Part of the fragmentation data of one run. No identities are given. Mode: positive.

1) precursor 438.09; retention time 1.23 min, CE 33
#mass/charge, intensity
394.06, 1.000

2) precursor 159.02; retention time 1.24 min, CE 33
#mass/charge, intensity
117.87, 0.034
131.97, 0.019
141.10, 0.008
142.10, 0.006
144.05, 0.008
159.02, 1.000

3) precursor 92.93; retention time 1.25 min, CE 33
#mass/charge, intensity
59.90, 0.013
73.96, 0.010
74.96, 0.214
75.94, 0.029
84.01, 0.018
92.93, 1.000

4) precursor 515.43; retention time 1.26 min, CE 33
#mass/charge, intensity
341.37, 0.091
432.37, 0.098
458.28, 0.120
469.37, 1.000
470.37, 0.270
497.42, 0.076

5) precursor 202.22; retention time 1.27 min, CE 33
#mass/charge, intensity
61.91, 0.077
101.89, 1.000
145.98, 0.108

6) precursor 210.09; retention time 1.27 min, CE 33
#mass/charge, intensity
175.01, 0.051
192.91, 1.000

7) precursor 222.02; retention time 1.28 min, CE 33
#mass/charge, intensity
112.89, 0.097
169.03, 0.101
186.77, 1.000
204.17, 0.114
204.95, 0.124

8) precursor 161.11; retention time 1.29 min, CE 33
#mass/charge, intensity
118.04, 0.047
119.00, 0.011
130.02, 0.010
133.04, 0.008
142.01, 0.006
142.91, 0.011
144.14, 0.015
146.13, 0.009
159.10, 0.008
160.99, 1.000

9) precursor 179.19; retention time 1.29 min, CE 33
#mass/charge, intensity
130.01, 0.068
132.04, 1.000
133.03, 0.115
147.99, 0.404
160.98, 0.059
161.96, 0.052

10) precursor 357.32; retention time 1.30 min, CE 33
#mass/charge, intensity
131.91, 0.054
178.99, 1.000
180.16, 0.054

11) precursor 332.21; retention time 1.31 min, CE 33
#mass/charge, intensity
152.08, 0.058
169.96, 0.082
314.15, 1.000
315.17, 0.081

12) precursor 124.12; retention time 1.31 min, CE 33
#mass/charge, intensity
106.93, 1.000
123.87, 0.115

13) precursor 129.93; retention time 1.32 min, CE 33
#mass/charge, intensity
83.93, 1.000
129.98, 0.641

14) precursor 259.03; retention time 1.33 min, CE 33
#mass/charge, intensity
130.01, 1.000

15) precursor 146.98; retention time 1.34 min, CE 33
#mass/charge, intensity
100.97, 0.046
105.95, 0.304
119.07, 0.222
128.00, 0.109
128.92, 0.226
129.87, 1.000
147.08, 0.483

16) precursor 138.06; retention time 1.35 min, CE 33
#mass/charge, intensity
120.95, 1.000

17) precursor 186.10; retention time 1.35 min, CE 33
#mass/charge, intensity
140.02, 0.225
167.90, 0.054
168.89, 1.000

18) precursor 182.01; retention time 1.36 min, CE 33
#mass/charge, intensity
135.96, 0.180
165.01, 1.000

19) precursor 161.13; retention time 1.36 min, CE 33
#mass/charge, intensity
106.98, 0.178
131.89, 1.000
143.98, 0.717
161.11, 0.149

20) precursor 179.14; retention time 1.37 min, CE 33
#mass/charge, intensity
120.09, 0.042
130.13, 0.066
131.99, 1.000
133.05, 0.109
148.03, 0.077
160.98, 0.065
161.99, 0.056

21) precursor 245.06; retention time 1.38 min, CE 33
#mass/charge, intensity
112.91, 1.000

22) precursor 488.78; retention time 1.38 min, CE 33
#mass/charge, intensity
245.03, 1.000
469.28, 0.046
472.46, 0.217

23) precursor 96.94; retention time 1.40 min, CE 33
#mass/charge, intensity
95.89, 0.437
97.01, 1.000

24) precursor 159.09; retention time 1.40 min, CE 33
#mass/charge, intensity
101.89, 0.014
118.03, 0.042
130.10, 0.010
131.02, 0.009
131.98, 0.015
139.88, 0.017
140.98, 0.034
142.02, 0.008
151.09, 0.013
159.08, 1.000

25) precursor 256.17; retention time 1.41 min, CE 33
#mass/charge, intensity
238.94, 1.000

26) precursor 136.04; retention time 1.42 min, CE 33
#mass/charge, intensity
88.84, 0.075
118.99, 1.000
135.88, 0.267

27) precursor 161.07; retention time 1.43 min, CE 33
#mass/charge, intensity
105.95, 0.041
106.96, 0.277
131.91, 0.065
143.06, 0.047
144.02, 1.000
161.02, 0.093

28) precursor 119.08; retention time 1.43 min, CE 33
#mass/charge, intensity
71.93, 0.432
99.93, 0.080
100.89, 1.000
119.02, 0.301

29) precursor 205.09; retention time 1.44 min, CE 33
#mass/charge, intensity
170.01, 0.073
186.01, 0.124
187.02, 0.256
187.94, 1.000

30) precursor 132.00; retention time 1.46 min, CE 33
#mass/charge, intensity
85.87, 1.000

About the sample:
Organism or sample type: Nicotiana tabacum
Strain: White Burley
Material: leaf
Method: LC-MS positive ion mode, Thermo LTQ
Data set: M-CMV infected Nicotiana tabacum
